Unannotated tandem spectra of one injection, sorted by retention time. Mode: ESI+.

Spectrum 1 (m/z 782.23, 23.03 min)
299.0613;14
301.0591;48
302.0599;12
303.0593;17
304.0587;10
310.1725;10
355.0671;13
356.0686;38
357.0681;100
358.0665;67
359.0263;10
359.0663;65
360.0266;16
360.0676;38
361.0257;52
362.0256;21
363.0222;22
432.0900;17

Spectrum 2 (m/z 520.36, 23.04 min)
89.0601;62
106.9493;40
135.0119;44
363.1724;100
406.6689;41
419.2332;80

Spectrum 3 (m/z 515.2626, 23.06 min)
158.9631;6
226.9501;11
242.9254;3
295.3120;3
311.1266;4
320.6619;3
441.1864;4
515.2622;100

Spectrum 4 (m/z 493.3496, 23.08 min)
92.0996;8
195.0031;14
321.2395;100
322.2419;25
363.1725;46
364.1760;14
369.2971;17
413.3232;75
414.3262;16
419.2361;13

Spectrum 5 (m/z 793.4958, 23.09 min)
80.0920;5
182.7931;7
198.9743;100
239.2565;7
369.6961;7
553.4401;6
603.5325;7
793.4942;38

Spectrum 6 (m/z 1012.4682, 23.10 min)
105.0339;15
123.0444;5
191.1065;100
192.1098;12
215.1272;4
405.2255;38
406.2325;6
425.1961;16

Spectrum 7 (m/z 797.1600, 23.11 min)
117.0907;18
153.1254;7
166.9424;7
175.1329;13
195.0024;100
205.1070;10
233.1739;9
249.2569;8
298.1258;10
354.0072;10
361.9422;11
412.9644;10
603.5370;12
666.8531;10
795.5070;23
797.1705;14

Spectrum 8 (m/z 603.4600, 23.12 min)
92.0992;2
109.9086;1
180.1489;1
216.9231;1
291.1930;7
292.1965;2
293.2090;4
313.2729;2
327.2889;4
347.2194;6
519.2628;1
575.9363;1
603.4582;100

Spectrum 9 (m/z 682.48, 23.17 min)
216.9230;5
226.9512;6
390.2626;4
528.3152;5
646.5012;100
647.5021;46

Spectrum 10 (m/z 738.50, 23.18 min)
92.1064;6
95.0859;5
109.1017;4
120.9663;18
164.0079;48
237.2218;7
311.2578;6
549.4874;100
550.4897;32
575.4999;22
597.4876;25
598.4883;5

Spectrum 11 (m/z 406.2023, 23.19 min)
195.0916;4
212.1180;100
213.1213;15
313.1441;9
406.2023;25

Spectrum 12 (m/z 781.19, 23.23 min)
91.0579;38
92.0999;12
223.0630;12
287.0067;17
299.0621;18
300.0620;14
301.0596;30
302.0590;13
355.0682;21
356.0706;28
357.0673;53
358.0676;30
359.0657;23
360.0290;12
361.0262;33
362.0256;13
363.0248;14
781.1864;100

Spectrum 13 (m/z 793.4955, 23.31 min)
92.0994;12
198.9740;100
227.1850;7
297.2070;7
309.7170;7
581.9567;7
603.5334;8
604.5323;10
660.0162;7
682.2674;7
691.6528;8
756.5784;10
793.4951;35

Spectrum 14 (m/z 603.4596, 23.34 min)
68.0384;5
291.1919;21
293.2066;7
327.2892;53
347.2199;17
347.3593;4
348.2236;5
389.9881;5
526.1546;5
603.4565;100

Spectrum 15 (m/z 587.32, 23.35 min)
327.2885;100
328.2925;20

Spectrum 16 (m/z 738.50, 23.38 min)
81.0703;4
95.0861;5
120.9663;33
164.0081;75
237.2205;11
239.2363;9
549.4879;100
550.4901;41
575.5004;27
576.5059;12
597.4841;30
598.4917;18
695.4588;10

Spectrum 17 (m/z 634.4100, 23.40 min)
114.0801;5
224.7795;5
226.9508;34
283.0182;7
319.1537;5
493.3867;100
494.3894;29

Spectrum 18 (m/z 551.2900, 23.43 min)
89.0601;5
133.0863;5
184.0732;56
533.2790;100
534.2825;37
551.2898;63

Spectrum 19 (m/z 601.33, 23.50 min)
89.0601;8
98.9846;18
133.0858;14
155.0105;7
173.0211;15
184.0735;13
261.0369;5
291.1907;13
335.0733;5
340.2943;5
341.3044;100
342.3081;21
411.3111;23
561.6277;4

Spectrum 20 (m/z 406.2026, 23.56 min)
195.0916;5
212.1181;100
213.1212;13
313.1442;7
406.2053;23

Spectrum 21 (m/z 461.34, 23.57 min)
89.0601;1
92.1001;1
105.0337;1
191.1066;13
232.9275;3
235.0966;1
250.9007;4
250.9384;1
253.0672;1
266.9112;1
268.9107;11
282.9060;1
291.9285;1
321.1685;5
385.8347;1
391.1434;1
421.1947;1
461.3385;100

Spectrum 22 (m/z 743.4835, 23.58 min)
56.9882;5
63.0118;7
92.1003;16
185.9682;9
189.0487;7
195.0027;100
239.8053;7
381.4412;7
437.8288;7
603.5331;60
655.0739;7

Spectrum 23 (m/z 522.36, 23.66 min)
104.1073;43
184.0731;100
185.0769;5
232.9282;5
504.3447;6

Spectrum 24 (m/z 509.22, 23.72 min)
104.1073;47
184.0731;100
492.3437;9

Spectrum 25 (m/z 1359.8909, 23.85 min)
184.7789;2
218.8957;2
289.1571;2
310.8664;2
326.3073;2
534.8708;2
567.7164;2
691.4354;12
1076.6460;2
1359.8862;100

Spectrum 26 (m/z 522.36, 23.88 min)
104.1074;45
184.0732;100
185.0773;5
504.3414;6

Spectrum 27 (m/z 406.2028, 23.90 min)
73.0290;5
212.1178;100
213.1214;15
232.9279;6
313.1433;9
406.2023;24

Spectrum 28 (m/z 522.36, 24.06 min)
104.1073;44
184.0732;100
185.0763;5
504.3425;6
522.3531;14

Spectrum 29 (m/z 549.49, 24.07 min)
86.0968;4
95.0859;4
104.1072;24
184.0730;100
453.1902;4
509.2151;7
549.4839;7

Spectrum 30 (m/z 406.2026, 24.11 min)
73.0290;4
195.0916;5
212.1179;100
213.1214;13
313.1449;8
406.2027;23

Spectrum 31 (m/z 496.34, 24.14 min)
104.1073;100
105.1105;5
184.0731;19
325.2729;20

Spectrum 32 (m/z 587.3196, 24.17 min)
83.0863;5
95.0861;4
97.1018;6
98.9844;11
155.0108;5
173.0208;8
271.2630;4
327.2890;100
328.2922;20

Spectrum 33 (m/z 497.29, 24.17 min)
104.1074;100
105.1106;7
184.0732;17
325.2732;24
326.2766;6

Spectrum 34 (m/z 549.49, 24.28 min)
104.1074;21
184.0732;100
509.2169;10
549.4844;11

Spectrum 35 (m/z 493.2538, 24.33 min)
80.9218;6
104.1072;25
168.0781;69
184.0728;26
195.0025;100
281.0591;7
299.2568;26
363.1690;12

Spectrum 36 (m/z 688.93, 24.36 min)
95.0861;6
183.1384;5
237.2214;4
305.8977;5
306.9053;5
311.2578;24
323.9094;4
361.9260;4
549.4875;100

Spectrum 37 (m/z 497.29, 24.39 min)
104.1074;100
105.1106;6
184.0732;16
325.2732;35
326.2762;9

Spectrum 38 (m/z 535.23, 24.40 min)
104.1073;40
184.0732;100
461.1952;12
479.2099;8
518.3605;11
535.2332;11

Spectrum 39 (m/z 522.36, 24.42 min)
104.1074;48
184.0731;100
504.3438;7

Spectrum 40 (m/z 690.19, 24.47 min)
311.2572;11
549.4877;100
550.4901;32

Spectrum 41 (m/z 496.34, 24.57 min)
104.1072;100
105.1105;5
184.0731;15
325.2729;42

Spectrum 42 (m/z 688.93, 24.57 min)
101.0089;5
148.9881;5
201.9237;5
284.2530;6
311.2581;31
323.9104;11
361.9294;8
382.2826;7
549.4872;100
621.0751;6
624.4090;6

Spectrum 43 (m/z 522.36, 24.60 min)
104.1073;49
184.0732;100
504.3418;4
522.3538;16

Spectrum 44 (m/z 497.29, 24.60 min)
104.1073;100
105.1105;6
184.0731;15
325.2730;48
326.2768;11

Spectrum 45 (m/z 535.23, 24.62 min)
104.1074;42
184.0731;100
461.1953;14
479.2061;13
518.3615;6
535.2343;5

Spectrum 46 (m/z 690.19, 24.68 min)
311.2581;15
323.9100;7
361.9238;4
549.4879;100
550.4910;34

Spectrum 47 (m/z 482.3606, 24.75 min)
80.9481;6
104.1072;100
133.0856;4
184.0733;20
311.2588;6
482.3598;21

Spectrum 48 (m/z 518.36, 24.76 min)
75.0655;6
87.0646;4
104.1077;37
195.0029;100
213.7903;6
273.2677;6
299.0598;8
325.2729;20
459.2836;47

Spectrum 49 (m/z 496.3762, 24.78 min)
86.0968;5
104.1073;100
105.1108;4
184.0729;16
325.2730;31
496.3764;13

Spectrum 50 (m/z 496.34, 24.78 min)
104.1073;100
105.1106;5
184.0732;17
325.2731;45

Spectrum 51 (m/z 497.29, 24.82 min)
86.0970;4
104.1074;100
105.1105;7
184.0731;18
325.2732;61
326.2763;15

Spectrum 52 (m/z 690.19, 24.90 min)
311.2564;15
549.4874;100
549.5688;4
550.4894;34

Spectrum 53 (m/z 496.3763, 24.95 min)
86.0968;4
104.1074;100
105.1108;5
184.0733;17
325.2733;38
496.3759;12

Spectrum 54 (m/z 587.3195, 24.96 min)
98.9847;5
109.1020;4
155.0110;12
327.2883;100
328.2905;23

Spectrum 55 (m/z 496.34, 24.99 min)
104.1073;100
105.1105;6
184.0733;20
325.2730;61

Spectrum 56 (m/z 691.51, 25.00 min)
237.2212;7
293.9493;5
311.2577;8
326.6531;4
361.9236;8
466.6602;5
481.7936;6
549.4884;100
549.7757;5
550.4927;45
551.4967;18
598.4055;6
613.9359;5
645.2799;5
652.9062;6

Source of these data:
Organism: Theonella swinhoei
Mass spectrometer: Q Exactive
Study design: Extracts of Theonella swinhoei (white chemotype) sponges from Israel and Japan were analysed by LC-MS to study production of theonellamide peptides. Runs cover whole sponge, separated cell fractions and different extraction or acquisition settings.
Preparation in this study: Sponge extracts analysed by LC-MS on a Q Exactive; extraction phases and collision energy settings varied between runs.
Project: Theonella swinhoei (white chemotype)
